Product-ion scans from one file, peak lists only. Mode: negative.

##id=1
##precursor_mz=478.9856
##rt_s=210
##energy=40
79.9573 48
148.0404 293
227.9974 999

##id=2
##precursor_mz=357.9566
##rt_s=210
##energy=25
148.0403 47
227.9973 999
277.9986 137

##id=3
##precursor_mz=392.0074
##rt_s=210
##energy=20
227.9973 999
311.9968 56

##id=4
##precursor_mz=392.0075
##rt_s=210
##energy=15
227.9973 999
392.0065 73

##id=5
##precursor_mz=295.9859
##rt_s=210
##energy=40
79.9572 184
80.9651 64
148.0403 999
227.9973 337

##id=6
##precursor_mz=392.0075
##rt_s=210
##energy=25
227.9973 999
311.9968 72

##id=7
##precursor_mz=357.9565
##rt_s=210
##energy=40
79.9572 143
80.9651 62
146.0247 47
148.0403 999
227.9973 720
250.0036 102
277.9987 41

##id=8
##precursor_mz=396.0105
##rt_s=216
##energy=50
96.9591 999
254.8557 74

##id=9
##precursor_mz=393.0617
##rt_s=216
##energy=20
96.9592 999
272.8279 105

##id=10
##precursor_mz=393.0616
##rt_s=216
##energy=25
96.9592 999
272.8280 125

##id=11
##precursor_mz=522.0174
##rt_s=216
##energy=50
74.0234 88
96.9588 999
98.0233 88
100.0026 77
105.9954 76
108.0439 54
124.0389 70
125.0344 132
137.0708 79
139.0498 55
140.0160 58
152.0339 80
155.0812 82
160.0059 64
163.0498 49
165.0658 218
178.0131 48
181.0608 146
196.0237 57
209.0555 82
225.0507 316
253.0457 120

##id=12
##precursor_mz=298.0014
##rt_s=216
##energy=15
230.0130 999
251.9950 121

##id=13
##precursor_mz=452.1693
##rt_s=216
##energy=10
188.9862 6
298.0425 5
452.1677 999

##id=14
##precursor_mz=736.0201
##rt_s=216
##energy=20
230.0130 999
483.0153 309

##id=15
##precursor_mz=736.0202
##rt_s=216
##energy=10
230.0130 150
483.0153 999

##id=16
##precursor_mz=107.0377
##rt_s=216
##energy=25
107.0375 999

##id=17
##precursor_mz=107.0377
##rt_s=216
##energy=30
107.0375 999

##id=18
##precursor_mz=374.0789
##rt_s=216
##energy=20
242.0355 70
374.0779 999

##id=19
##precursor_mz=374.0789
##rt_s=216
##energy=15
242.0355 12
374.0779 999

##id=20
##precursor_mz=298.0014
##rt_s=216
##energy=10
230.0130 999
251.9950 194

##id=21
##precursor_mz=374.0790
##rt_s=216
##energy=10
374.0779 999
374.1763 7

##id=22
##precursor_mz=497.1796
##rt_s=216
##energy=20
87.0450 283
131.0349 999
365.1356 135

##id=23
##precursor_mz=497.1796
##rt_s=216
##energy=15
87.0451 174
131.0349 999
365.1357 168

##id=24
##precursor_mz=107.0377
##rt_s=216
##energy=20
107.0375 999

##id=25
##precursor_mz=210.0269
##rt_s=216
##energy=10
86.0609 5
95.9345 7
100.0039 12
210.0265 999

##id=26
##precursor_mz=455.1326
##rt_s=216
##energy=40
60.9930 140
88.9879 999
245.0933 42
267.0754 216

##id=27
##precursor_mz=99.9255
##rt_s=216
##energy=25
81.9529 857
99.9255 999

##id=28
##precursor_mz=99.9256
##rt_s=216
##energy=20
81.9530 161
99.9255 999

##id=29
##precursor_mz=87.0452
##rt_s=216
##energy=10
87.0090 37
87.0450 999

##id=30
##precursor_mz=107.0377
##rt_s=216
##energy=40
79.9571 25
92.0264 9
107.0375 999

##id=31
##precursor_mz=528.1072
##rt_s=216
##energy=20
96.9590 999
528.1060 47

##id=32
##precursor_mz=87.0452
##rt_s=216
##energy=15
69.0345 9
87.0450 999

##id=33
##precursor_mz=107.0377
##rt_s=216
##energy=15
107.0376 999

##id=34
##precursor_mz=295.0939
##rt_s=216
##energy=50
96.9593 94
104.9272 65
113.0347 42
126.0427 42
168.8892 999
254.8558 59

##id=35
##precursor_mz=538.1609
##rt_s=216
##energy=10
96.9592 999
538.1596 140

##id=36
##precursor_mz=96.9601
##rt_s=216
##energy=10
69.0345 6
78.9590 76
96.9601 999

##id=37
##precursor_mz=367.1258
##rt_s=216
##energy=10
230.0129 17
231.0161 6
287.9551 8
331.0785 37
367.1246 999

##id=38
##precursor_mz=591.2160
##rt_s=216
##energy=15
545.2088 999

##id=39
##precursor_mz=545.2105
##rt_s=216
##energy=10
365.1358 11
545.2089 999

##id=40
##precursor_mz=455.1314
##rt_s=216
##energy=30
60.9923 84
88.9872 999
245.0927 75
267.0746 78

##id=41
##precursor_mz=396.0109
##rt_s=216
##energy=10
96.9595 999
396.0106 82

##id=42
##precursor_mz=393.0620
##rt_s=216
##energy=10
96.9595 999
393.0605 56

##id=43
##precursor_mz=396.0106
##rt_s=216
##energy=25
96.9592 999

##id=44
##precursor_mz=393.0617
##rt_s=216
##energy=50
96.9592 999
272.8283 126

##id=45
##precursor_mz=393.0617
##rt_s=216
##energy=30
96.9592 999
272.8280 139

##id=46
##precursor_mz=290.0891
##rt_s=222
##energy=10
96.9597 13
113.0240 11
243.8443 11
290.0882 999

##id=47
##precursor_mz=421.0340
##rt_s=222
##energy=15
230.0130 999
251.9952 55

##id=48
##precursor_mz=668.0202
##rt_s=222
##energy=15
230.0130 827
365.9274 88
436.9974 350
498.9803 999
588.0609 117
668.0180 220

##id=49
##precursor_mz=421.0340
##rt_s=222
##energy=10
230.0130 999
251.9951 85
421.0325 412

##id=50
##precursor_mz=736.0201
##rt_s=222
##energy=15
230.0130 562
483.0153 999

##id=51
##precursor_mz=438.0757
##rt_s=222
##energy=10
96.9594 999
438.0745 202

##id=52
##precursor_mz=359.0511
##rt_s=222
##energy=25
124.0403 41
168.0302 999

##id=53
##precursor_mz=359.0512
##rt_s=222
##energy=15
168.0302 999
359.0505 411

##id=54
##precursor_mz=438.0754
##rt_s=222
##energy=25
96.9591 999

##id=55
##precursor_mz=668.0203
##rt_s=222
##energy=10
230.0130 396
231.0163 41
232.0084 37
436.9974 37
498.9804 631
516.9527 123
588.0598 89
668.0178 999

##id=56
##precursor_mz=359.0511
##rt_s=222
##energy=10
168.0302 337
230.0131 16
313.9657 31
359.0503 999

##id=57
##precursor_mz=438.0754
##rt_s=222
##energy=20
96.9591 999

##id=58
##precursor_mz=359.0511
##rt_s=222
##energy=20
168.0302 999
359.0514 64

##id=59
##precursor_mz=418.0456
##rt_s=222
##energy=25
150.0560 64
230.0130 999
251.9951 70
269.9757 120

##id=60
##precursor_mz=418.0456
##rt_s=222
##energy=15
230.0130 999
251.9950 124
418.0450 54

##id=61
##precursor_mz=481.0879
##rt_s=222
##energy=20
96.9590 999
401.7633 61

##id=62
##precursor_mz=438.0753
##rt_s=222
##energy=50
96.9590 999

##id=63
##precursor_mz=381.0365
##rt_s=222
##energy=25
96.9591 999

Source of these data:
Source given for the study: Homo sapiens
Data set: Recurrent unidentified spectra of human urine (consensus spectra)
